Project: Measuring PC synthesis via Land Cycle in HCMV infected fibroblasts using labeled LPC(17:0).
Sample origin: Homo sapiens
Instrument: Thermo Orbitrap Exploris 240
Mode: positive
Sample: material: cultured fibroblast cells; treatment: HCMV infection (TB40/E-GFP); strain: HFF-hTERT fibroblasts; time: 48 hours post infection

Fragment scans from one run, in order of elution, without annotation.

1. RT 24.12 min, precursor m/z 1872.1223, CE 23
228.966/1000
287.553/180
803.464/185
835.868/197
972.643/194

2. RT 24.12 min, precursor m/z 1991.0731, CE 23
162.213/488
183.807/467
202.089/1000
323.856/551
584.638/510
614.462/550
745.443/583
1020.301/631
1758.400/552

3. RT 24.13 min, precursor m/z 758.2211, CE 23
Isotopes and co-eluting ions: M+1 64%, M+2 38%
80.948/81
149.045/127
167.056/83
221.085/183
225.043/125
239.095/232
281.051/488
295.104/64
299.062/1000
341.017/89
355.070/478
359.028/375
415.036/574
429.088/661
475.001/64
503.108/611
615.513/65
758.218/111

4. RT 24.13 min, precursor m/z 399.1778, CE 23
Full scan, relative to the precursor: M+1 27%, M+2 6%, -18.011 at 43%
53.895/19
53.943/23
69.990/20
120.160/19
136.955/24
164.990/24
185.882/23
200.971/26
201.174/22
285.035/22
293.350/20
399.178/1000

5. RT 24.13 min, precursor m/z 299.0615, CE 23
83.074/674
219.025/713
225.128/864
262.034/659
299.062/1000

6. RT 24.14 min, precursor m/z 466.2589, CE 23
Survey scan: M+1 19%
50.912/827
78.094/764
103.974/764
155.062/730
161.069/869
211.859/1000
289.043/804
315.039/727

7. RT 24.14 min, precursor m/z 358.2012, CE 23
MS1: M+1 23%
50.830/791
51.308/809
52.854/737
52.903/902
54.360/851
60.130/967
68.189/905
85.637/746
103.406/845
104.152/864
121.174/847
123.342/873
214.315/846
225.110/840
358.205/1000

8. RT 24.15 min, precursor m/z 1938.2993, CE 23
169.937/457
202.089/1000
234.339/534
301.362/439
380.013/481
472.498/548
806.161/516
981.081/546
986.587/510
1177.745/556
1198.739/490

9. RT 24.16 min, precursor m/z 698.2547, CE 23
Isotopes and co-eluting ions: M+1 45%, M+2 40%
99.910/568
130.925/599
202.089/1000
295.105/751
369.121/710
460.003/657
664.861/824

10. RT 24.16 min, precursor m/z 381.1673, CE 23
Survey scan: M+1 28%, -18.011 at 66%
117.130/62
204.239/64
229.158/57
341.405/62
381.167/1000

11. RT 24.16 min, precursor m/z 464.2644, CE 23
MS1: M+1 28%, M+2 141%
107.140/707
187.225/1000
329.032/745
381.415/788

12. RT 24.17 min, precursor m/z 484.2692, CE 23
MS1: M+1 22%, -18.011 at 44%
84.008/429
153.884/468
201.900/367
211.153/465
394.410/438
407.657/500
484.276/1000

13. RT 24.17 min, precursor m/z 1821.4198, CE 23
207.269/430
214.951/389
228.960/1000
228.974/750
347.912/418
517.669/424
683.034/431
683.404/423
999.147/455
1077.599/429
1139.863/417
1198.543/441
1638.984/501
1701.925/433

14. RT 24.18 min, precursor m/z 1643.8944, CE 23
218.428/687
220.467/864
228.099/833
244.970/747
316.806/780
322.798/867
350.477/930
439.047/894
902.688/1000
944.106/931
984.298/766
1029.893/770

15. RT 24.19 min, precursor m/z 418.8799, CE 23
57.022/498
88.978/498
93.096/457
202.090/1000
223.808/519
225.951/555
330.657/529
357.736/577
391.009/486

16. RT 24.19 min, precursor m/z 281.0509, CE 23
58.000/217
126.010/181
130.855/181
160.006/225
228.966/1000
281.052/400

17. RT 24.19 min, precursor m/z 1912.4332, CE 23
161.095/788
165.650/774
176.947/1000
191.680/891
195.044/738
208.451/916
459.766/877
648.937/947
1204.720/865
1205.997/873

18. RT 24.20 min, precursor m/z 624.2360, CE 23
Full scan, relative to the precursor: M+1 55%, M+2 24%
72.067/705
129.943/753
159.209/739
185.164/736
223.976/717
295.271/816
349.920/719
428.805/719
435.225/717
521.996/729
556.934/852
560.089/733
600.795/788
603.317/1000

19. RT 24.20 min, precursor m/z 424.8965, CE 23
84.970/440
202.897/515
228.965/1000

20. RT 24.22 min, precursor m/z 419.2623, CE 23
64.919/693
77.013/715
79.940/737
82.088/814
155.068/741
163.955/723
207.955/874
228.964/1000
245.926/691
259.835/666

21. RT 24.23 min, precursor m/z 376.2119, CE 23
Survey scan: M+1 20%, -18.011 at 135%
50.124/875
54.724/956
61.844/825
65.783/992
70.735/1000
76.666/859
86.007/897
104.194/828
124.769/883
154.692/841

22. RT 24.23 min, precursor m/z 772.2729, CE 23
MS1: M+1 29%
80.948/627
202.089/1000
228.965/653
340.842/626
561.835/597
575.761/600

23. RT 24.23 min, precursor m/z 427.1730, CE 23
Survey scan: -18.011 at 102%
50.079/181
70.484/175
81.390/168
116.498/181
123.024/161
155.738/213
214.736/172
225.622/196
246.315/213
427.172/1000

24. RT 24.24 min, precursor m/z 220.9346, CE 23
66.889/183
76.941/169
81.013/171
90.977/1000
98.952/179
101.978/163
112.065/190
173.055/168
193.122/219
201.202/163
213.069/217

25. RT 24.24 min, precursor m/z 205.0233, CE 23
88.978/211
192.771/123
205.023/1000

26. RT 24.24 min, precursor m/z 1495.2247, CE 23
173.987/239
202.089/467
228.964/1000
345.730/242
765.309/293
1254.234/279
1256.856/267

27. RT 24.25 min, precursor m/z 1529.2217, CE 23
157.535/832
159.325/863
259.037/948
356.713/857
496.056/906
545.272/1000
864.545/929
1184.807/929

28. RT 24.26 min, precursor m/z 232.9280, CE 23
56.730/262
68.366/254
68.837/238
72.495/228
82.659/281
87.581/236
113.503/264
144.794/233
228.961/1000

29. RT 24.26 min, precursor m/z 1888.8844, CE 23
155.092/994
180.567/947
333.428/865
424.194/877
426.057/797
521.824/835
547.172/799
627.578/894
1003.093/1000
1041.562/863

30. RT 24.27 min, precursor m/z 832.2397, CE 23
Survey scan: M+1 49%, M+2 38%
91.966/80
95.958/89
145.016/77
195.846/72
221.084/142
228.963/122
239.096/157
274.232/83
281.051/147
298.270/81
299.062/149
355.070/1000
415.037/185
429.089/131
503.106/100

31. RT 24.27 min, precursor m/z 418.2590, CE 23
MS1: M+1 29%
71.050/468
87.982/479
202.066/1000
220.858/477

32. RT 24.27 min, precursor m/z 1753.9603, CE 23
202.089/1000
249.461/491
262.515/517
277.839/500
300.297/470
306.007/492
510.011/505
624.335/521
781.392/475
806.778/478
1522.207/532

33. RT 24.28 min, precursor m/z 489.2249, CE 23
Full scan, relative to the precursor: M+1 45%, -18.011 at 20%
109.916/43
173.054/53
202.089/102
228.965/66
489.224/1000

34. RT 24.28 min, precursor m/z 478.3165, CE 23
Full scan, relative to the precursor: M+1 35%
50.915/932
51.919/859
53.287/735
65.196/783
74.692/1000
74.695/835
85.472/924
131.761/851
197.590/886
243.390/966
461.183/896

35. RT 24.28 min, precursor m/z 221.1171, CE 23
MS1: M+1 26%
82.071/43
90.977/223
221.117/1000

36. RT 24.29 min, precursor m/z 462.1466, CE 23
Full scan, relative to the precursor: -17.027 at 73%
52.078/863
110.138/1000
133.034/855
149.824/876
153.198/833
185.946/890
190.963/921
403.398/914
426.130/942
434.090/999

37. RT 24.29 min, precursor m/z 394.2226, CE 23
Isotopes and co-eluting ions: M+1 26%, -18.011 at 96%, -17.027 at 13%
77.932/715
88.978/1000
130.974/696
144.910/730
267.848/675
311.273/771
350.176/763

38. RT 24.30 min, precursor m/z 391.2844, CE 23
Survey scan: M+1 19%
77.113/182
88.978/183
110.868/214
137.881/186
218.172/192
223.817/264
228.966/1000
324.960/180

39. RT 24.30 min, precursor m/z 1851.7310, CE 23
228.961/1000
236.633/274
359.186/263
492.674/293
1392.566/354
1752.518/295

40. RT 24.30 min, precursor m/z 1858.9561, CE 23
172.522/817
174.006/1000
439.186/872
983.245/991
1364.966/936

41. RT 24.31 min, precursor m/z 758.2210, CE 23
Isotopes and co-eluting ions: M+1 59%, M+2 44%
80.948/48
121.857/50
149.045/91
167.055/94
202.089/80
221.085/147
225.042/52
239.095/187
281.051/280
295.103/57
299.061/1000
341.018/63
355.070/352
359.028/342
383.230/58
415.037/342
429.089/533
503.108/355

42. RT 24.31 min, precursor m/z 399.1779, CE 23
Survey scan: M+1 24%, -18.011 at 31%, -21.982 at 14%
53.215/22
58.159/23
61.520/26
63.272/22
66.397/23
68.664/21
69.770/20
80.851/22
81.669/21
109.766/23
113.145/22
135.419/22
272.827/25
399.178/1000

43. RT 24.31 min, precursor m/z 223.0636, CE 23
52.046/192
83.022/189
186.032/173
193.802/162
207.033/258
223.063/1000

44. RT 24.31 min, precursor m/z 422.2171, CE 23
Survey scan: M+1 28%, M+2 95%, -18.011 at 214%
50.205/1000
70.126/797
77.810/726
80.055/864
83.562/713
94.596/706
121.063/749
210.394/739

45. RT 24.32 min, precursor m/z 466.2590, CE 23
70.048/906
76.990/748
98.046/869
110.142/1000
138.877/879
146.918/765
159.178/829
246.086/735
342.255/816
365.050/890
376.744/739
387.363/780

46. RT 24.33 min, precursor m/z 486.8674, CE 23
128.027/166
202.078/1000
385.661/165

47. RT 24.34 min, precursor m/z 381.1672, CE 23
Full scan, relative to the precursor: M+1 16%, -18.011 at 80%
71.008/53
73.878/54
120.912/47
175.080/56
202.078/287
213.778/50
250.787/53
381.167/1000

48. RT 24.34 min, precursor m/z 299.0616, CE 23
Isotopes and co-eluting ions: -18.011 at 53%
71.927/172
128.992/164
132.068/166
135.123/158
137.142/163
146.875/169
173.923/164
191.872/188
202.078/1000
225.126/200
228.970/398

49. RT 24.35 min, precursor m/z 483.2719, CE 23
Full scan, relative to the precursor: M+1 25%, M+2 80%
52.933/146
190.200/137
193.954/186
202.078/1000
224.919/152
249.150/165
256.849/143
298.098/160
323.701/162
332.804/147
346.325/166
374.917/149
474.312/139

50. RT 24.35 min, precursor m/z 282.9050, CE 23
125.024/175
202.078/1000
203.082/170

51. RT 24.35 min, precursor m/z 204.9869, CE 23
69.014/149
88.978/189
96.134/142
202.078/840
203.083/169
204.987/1000

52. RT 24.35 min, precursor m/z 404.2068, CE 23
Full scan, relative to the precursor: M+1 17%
78.912/266
126.845/260
202.078/1000
228.957/611
228.972/659

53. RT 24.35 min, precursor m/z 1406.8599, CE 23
152.088/227
154.075/191
202.078/1000
215.900/178
259.953/222
333.205/187
535.328/180

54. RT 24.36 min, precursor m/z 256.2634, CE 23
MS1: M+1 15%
202.078/36
256.263/1000

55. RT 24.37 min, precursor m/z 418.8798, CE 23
157.857/156
202.078/1000
203.085/197
216.965/165
244.995/157
332.215/182

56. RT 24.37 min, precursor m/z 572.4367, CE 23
88.978/203
202.078/1000
221.939/227
359.368/206
451.228/202

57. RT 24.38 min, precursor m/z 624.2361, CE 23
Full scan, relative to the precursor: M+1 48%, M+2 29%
65.835/897
71.397/764
100.701/929
114.862/930
127.213/962
163.343/811
330.962/1000
408.424/782

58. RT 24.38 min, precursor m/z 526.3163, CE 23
108.989/833
123.904/858
134.950/1000
319.196/753
344.113/823
364.321/782
394.250/833
439.050/910

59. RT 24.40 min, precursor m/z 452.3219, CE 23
77.993/985
173.981/1000
284.034/929
304.190/860
347.656/939

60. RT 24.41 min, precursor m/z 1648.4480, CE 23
163.649/316
191.202/251
191.711/259
228.970/1000
387.116/269

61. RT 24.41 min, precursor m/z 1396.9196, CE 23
221.829/777
296.137/938
334.893/869
349.739/728
357.159/937
389.967/880
474.255/818
547.440/893
548.533/733
612.458/958
1044.087/921
1104.579/938
1113.108/1000

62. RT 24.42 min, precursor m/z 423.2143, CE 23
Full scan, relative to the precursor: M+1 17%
72.005/60
117.037/61
228.967/78
423.214/1000

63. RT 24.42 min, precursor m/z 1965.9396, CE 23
164.955/781
172.482/907
206.546/823
259.933/842
263.768/858
322.271/942
522.712/798
822.606/836
878.570/898
1324.301/929
1738.106/1000
1797.497/995
1841.373/918
1919.382/925

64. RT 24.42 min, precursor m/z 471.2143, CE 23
52.001/162
83.999/166
93.029/163
159.949/164
178.125/157
228.965/245
286.979/167
322.695/228
407.806/158
471.215/1000

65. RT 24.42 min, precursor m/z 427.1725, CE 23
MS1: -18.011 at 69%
52.411/160
63.710/162
69.859/197
79.681/197
105.582/198
185.566/164
202.089/284
251.469/182
415.671/190
427.173/1000

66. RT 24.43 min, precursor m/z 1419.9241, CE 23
202.090/932
228.958/994
228.972/1000
237.968/549
243.233/637
436.497/512
933.341/548
1033.535/532

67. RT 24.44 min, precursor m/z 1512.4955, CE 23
193.671/733
228.967/961
241.569/691
246.601/734
254.729/634
429.857/780
561.593/1000

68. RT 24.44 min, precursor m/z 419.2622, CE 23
58.528/776
88.857/655
88.978/1000
108.523/711
121.247/751
146.432/698
288.271/665

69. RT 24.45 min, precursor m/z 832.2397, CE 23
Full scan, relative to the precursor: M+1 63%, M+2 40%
112.905/74
149.045/85
189.915/72
202.089/123
221.085/115
238.254/74
239.096/110
281.051/156
299.062/293
328.857/84
355.070/1000
415.038/89
429.091/97

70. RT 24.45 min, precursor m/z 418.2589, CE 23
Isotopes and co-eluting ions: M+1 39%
56.147/187
60.440/187
62.724/212
80.143/200
228.969/1000
267.850/229
373.581/185

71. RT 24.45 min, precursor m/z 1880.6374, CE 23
673.547/897
740.077/997
1333.026/1000
1626.656/966

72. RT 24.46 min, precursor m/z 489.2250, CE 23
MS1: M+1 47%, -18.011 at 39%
129.008/68
165.199/52
202.090/116
228.964/76
267.055/54
289.075/61
355.346/53
380.339/54
381.750/56
489.225/1000

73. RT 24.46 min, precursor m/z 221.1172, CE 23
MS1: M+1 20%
52.914/44
90.977/152
98.120/43
202.090/76
214.793/49
221.117/1000

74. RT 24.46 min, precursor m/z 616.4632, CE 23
89.059/760
423.317/901
434.310/897
470.126/830
568.676/1000
